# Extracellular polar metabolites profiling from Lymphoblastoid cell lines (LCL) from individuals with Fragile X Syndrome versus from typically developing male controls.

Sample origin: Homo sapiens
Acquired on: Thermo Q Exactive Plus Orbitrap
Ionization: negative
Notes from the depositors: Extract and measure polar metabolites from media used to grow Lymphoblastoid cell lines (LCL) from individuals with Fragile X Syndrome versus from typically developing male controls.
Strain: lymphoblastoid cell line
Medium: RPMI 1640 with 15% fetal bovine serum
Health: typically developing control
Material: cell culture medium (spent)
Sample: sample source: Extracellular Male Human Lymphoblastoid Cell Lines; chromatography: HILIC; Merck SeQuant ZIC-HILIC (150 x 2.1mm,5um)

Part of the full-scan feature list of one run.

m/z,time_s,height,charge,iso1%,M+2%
339.200,115,1.0e6,1,22,6
293.179,115,5.7e5,1,15,5
265.148,115,1.9e6,1,12,5
309.174,115,5.2e5,1,16,-
325.184,116,2.9e6,1,19,5
311.169,116,2.6e6,1,17,4
327.233,116,2.4e6,1,22,2
297.153,116,9.6e5,1,20,5
305.248,116,1.7e6,1,23,3
329.248,116,1.5e6,1,23,4
331.264,116,8.6e5,1,25,5
283.264,118,1.3e7,1,20,2
281.249,118,1.2e7,1,19,1
303.233,118,5.9e6,1,21,3
279.233,118,2.3e6,1,22,3
267.233,118,5.7e5,1,18,-
269.249,118,5.0e5,1,17,-
255.233,119,2.2e7,1,18,1
109.039,119,2.2e6,-,-,-
253.217,119,2.9e6,1,19,5
106.040,121,1.3e7,1,6,-
248.080,121,1.9e6,2,23,-
121.051,121,1.3e6,-,-,-
118.040,121,1.3e6,-,-,-
105.045,121,1.1e6,-,-,-
241.217,121,5.3e5,1,17,-
227.201,121,1.7e6,1,17,-
236.096,122,1.1e6,1,9,8
199.170,123,2.0e6,1,10,-
171.138,128,1.0e6,1,11,-
230.997,128,1.3e6,1,9,5
106.040,129,9.4e6,-,-,-
109.039,129,1.9e6,-,-,-
91.029,129,1.2e6,-,-,-
82.028,129,8.3e5,-,-,-
435.252,130,9.1e5,1,24,-
157.122,131,3.7e6,1,10,-
498.290,132,1.1e6,1,27,3
192.048,134,2.3e7,1,11,4
333.092,134,1.2e7,1,16,4
289.102,134,4.8e6,1,16,4
584.357,134,2.1e6,1,28,6
433.017,134,7.4e5,1,26,6
667.191,135,1.5e6,1,36,11
437.268,135,6.9e5,1,24,6
582.342,135,6.2e5,1,28,-
143.107,136,2.2e6,1,9,-
641.211,137,5.7e5,1,39,-
187.006,138,3.8e6,1,8,5
556.326,138,2.8e6,1,29,6
409.236,138,1.4e6,1,23,4
307.112,141,9.9e6,1,16,4
229.134,141,9.6e5,1,14,-
370.108,141,6.2e5,1,15,4
83.024,142,2.9e6,1,4,-
242.176,142,5.1e5,1,11,-
91.029,144,1.4e6,-,-,-
82.028,144,8.2e5,1,5,13
123.055,144,7.3e5,1,6,-
107.043,144,6.4e5,-,-,-
129.091,145,1.2e6,1,8,-
448.307,145,1.2e6,1,30,4
80.964,147,6.0e5,-,-,-
182.045,148,3.4e6,1,8,-
138.055,148,4.9e5,-,-,-
129.055,149,7.5e6,1,7,-
213.963,149,9.1e5,1,7,7
285.126,149,8.1e5,1,14,-
289.120,150,1.4e6,1,15,-
372.157,150,8.7e5,1,19,3
626.091,150,5.9e5,1,36,13
526.166,151,9.5e6,1,29,4
262.579,151,2.6e6,2,28,-
192.048,151,1.9e6,1,11,5
115.075,151,1.2e6,-,-,-
245.129,151,8.3e5,1,18,-
202.108,151,5.4e5,-,-,-
203.558,151,5.0e5,-,-,-
452.096,151,6.8e5,1,19,9
172.991,154,1.4e6,1,7,4
93.033,154,7.8e5,-,-,-
106.040,158,9.8e6,-,-,-
192.066,160,3.0e6,1,11,-
106.040,164,1.2e7,-,-,-
90.008,164,7.6e5,-,-,-
146.965,167,6.6e5,-,-,-
188.986,173,8.2e5,1,8,-
94.979,186,1.0e6,-,-,-
178.050,187,4.1e6,1,10,-
92.024,187,7.7e5,-,-,-
106.040,189,1.2e7,1,6,-
131.035,189,1.5e6,-,-,-
120.055,189,1.2e6,-,-,-
130.040,189,1.1e6,-,-,-
147.067,189,7.2e5,-,-,-
92.024,192,9.2e5,-,-,-
176.020,193,6.9e5,2,20,-
353.049,193,1.2e7,1,21,4
107.035,197,6.1e6,-,-,-
83.024,197,3.0e6,-,-,-
109.039,197,2.7e6,-,-,-
91.029,197,1.8e6,-,-,-
92.024,197,1.1e6,-,-,-
82.028,197,1.0e6,-,-,-
121.039,197,9.9e5,1,7,4
105.045,197,9.7e5,-,-,-
90.008,197,7.5e5,-,-,-
183.066,212,6.5e5,-,-,-
106.040,219,1.2e7,-,-,-
105.045,221,9.5e5,1,8,-
150.055,229,5.0e5,-,-,-
168.066,231,2.0e6,1,9,-
106.040,234,9.3e6,-,-,-
204.066,238,8.0e5,1,9,-
111.019,247,2.0e6,-,-,-
166.053,247,5.1e5,-,-,-
106.040,248,1.1e7,-,-,-
80.964,248,6.7e5,-,-,-
87.007,252,3.5e6,-,-,-
121.051,252,1.2e6,1,5,-
120.055,252,1.0e6,-,-,-
103.039,254,8.1e5,-,-,-
178.050,255,3.3e6,1,10,-
87.007,258,3.7e6,1,4,4
106.040,261,9.5e6,-,-,-
91.029,267,9.7e5,-,-,-
351.102,270,5.0e5,-,-,-
318.029,270,6.1e5,1,15,4
218.103,271,1.0e7,1,10,-
228.126,273,5.3e6,-,-,-
229.134,274,4.4e6,-,-,-
83.024,274,2.4e6,-,-,-
145.051,274,2.3e6,-,-,-
109.039,274,2.3e6,-,-,-
309.108,274,1.1e6,1,17,-
389.027,274,7.8e5,-,-,-
273.125,274,7.8e5,1,17,-
150.066,274,7.2e5,1,10,-
122.035,274,7.1e5,-,-,-
123.055,274,6.7e5,-,-,-
703.212,275,5.9e5,1,47,15
307.112,277,2.6e7,1,16,1
117.033,277,5.4e5,-,-,-
451.027,280,1.5e6,-,-,-
91.029,280,1.3e6,-,-,-
196.072,280,7.4e5,1,13,-
230.138,280,7.3e5,-,-,-
82.040,280,4.6e5,-,-,-
685.201,281,9.4e5,1,41,-
93.033,281,6.7e5,-,-,-
76.969,281,5.1e5,-,-,-
166.017,283,3.4e6,1,5,-
112.050,285,3.5e6,1,4,1
181.050,285,2.2e6,1,10,-
144.066,288,6.6e5,-,-,-
83.024,290,1.4e6,-,-,-
91.029,293,1.0e6,-,-,-
89.023,294,2.7e6,-,-,-
216.087,294,6.5e5,1,11,-
142.050,294,5.5e5,-,-,-
147.044,294,5.1e5,-,-,-
164.071,295,1.3e7,1,10,-
94.979,295,2.3e6,-,-,-
103.039,298,6.4e5,-,-,-
116.927,300,3.2e6,-,-,-
94.979,300,2.6e6,-,-,-
194.905,300,1.3e6,-,-,-
76.969,300,7.4e5,-,-,-
146.965,303,6.3e5,-,-,-
106.040,307,1.4e7,-,-,-
107.035,307,6.7e6,-,-,-
83.024,307,2.2e6,-,-,-
131.035,307,1.7e6,-,-,-
148.051,307,1.1e6,-,-,-
105.045,307,1.0e6,-,-,-
122.035,307,7.7e5,-,-,-
89.023,308,2.5e8,-,-,-
94.979,308,2.7e6,-,-,-
157.051,308,1.3e6,-,-,-
118.040,308,1.3e6,-,-,-
91.039,308,5.9e5,-,-,-
172.062,308,5.6e5,-,-,-
213.089,308,4.8e5,-,-,-
130.086,310,1.2e6,-,-,-
135.030,310,7.7e5,-,-,-
89.020,311,2.4e6,-,-,-
116.927,311,1.7e6,-,-,-
88.997,311,8.1e5,-,-,-
292.140,311,5.0e5,-,-,-
90.026,313,1.3e7,-,-,-
87.007,313,1.8e6,-,-,-
89.023,314,3.8e8,1,3,1
187.041,314,1.9e7,1,6,1
186.045,314,4.9e6,-,-,-
243.899,314,9.2e5,-,-,-
71.012,314,5.9e5,-,-,-
94.979,315,3.0e6,-,-,-
107.035,317,5.2e6,-,-,-
130.040,317,1.5e6,-,-,-
120.055,317,1.2e6,-,-,-
